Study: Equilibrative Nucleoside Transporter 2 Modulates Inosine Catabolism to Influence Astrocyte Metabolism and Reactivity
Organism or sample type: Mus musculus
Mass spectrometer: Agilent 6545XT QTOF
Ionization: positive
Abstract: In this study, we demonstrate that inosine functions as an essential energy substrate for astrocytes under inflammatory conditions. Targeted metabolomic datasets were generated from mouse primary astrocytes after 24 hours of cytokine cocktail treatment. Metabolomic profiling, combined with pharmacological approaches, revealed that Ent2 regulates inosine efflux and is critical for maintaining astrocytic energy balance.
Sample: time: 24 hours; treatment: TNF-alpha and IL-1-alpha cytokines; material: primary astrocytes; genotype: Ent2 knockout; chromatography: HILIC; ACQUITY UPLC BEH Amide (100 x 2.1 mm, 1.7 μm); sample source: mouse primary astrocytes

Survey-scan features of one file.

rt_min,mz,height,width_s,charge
11.63,123.055,3.6e2,12,-
11.64,94.065,3.9e2,7,-
11.65,124.076,4.5e2,14,-
11.65,195.122,3.7e2,10,-
11.66,157.169,3.3e2,10,-
11.67,128.071,3.0e2,10,-
11.69,55.054,4.1e2,12,-
11.70,82.065,4.8e2,28,-
11.71,142.122,3.4e2,9,-
11.71,153.138,3.6e2,6,-
11.71,105.954,2.8e2,6,-
11.72,237.195,3.5e2,6,-
11.74,419.088,2.3e2,5,-
11.75,244.932,3.4e2,14,-
11.76,95.086,8.8e2,16,-
11.76,94.065,2.6e2,6,-
11.77,112.076,3.5e2,10,-
11.77,663.452,3.4e2,5,-
11.77,123.117,2.8e2,9,-
11.79,320.873,4.0e2,50,-
11.79,95.060,2.9e2,5,-
11.80,132.076,3.5e2,5,-
11.82,74.096,3.2e2,25,-
11.82,211.133,2.5e2,4,-
11.84,55.054,4.0e2,13,-
11.84,195.122,2.6e2,3,-
11.86,85.065,3.6e2,8,-
11.87,124.076,6.4e2,15,-
11.88,169.133,3.3e2,11,-
11.90,758.219,6.4e2,21,-
11.90,98.975,3.6e2,21,-
11.90,155.107,3.1e2,5,-
11.91,123.055,2.7e2,4,-
11.92,94.065,3.0e2,6,-
11.94,112.076,4.3e2,2,-
11.94,760.218,4.0e2,16,-
11.96,100.076,4.2e2,4,-
11.96,132.076,4.0e2,4,-
11.96,83.050,2.9e2,11,-
11.96,239.127,2.4e2,6,-
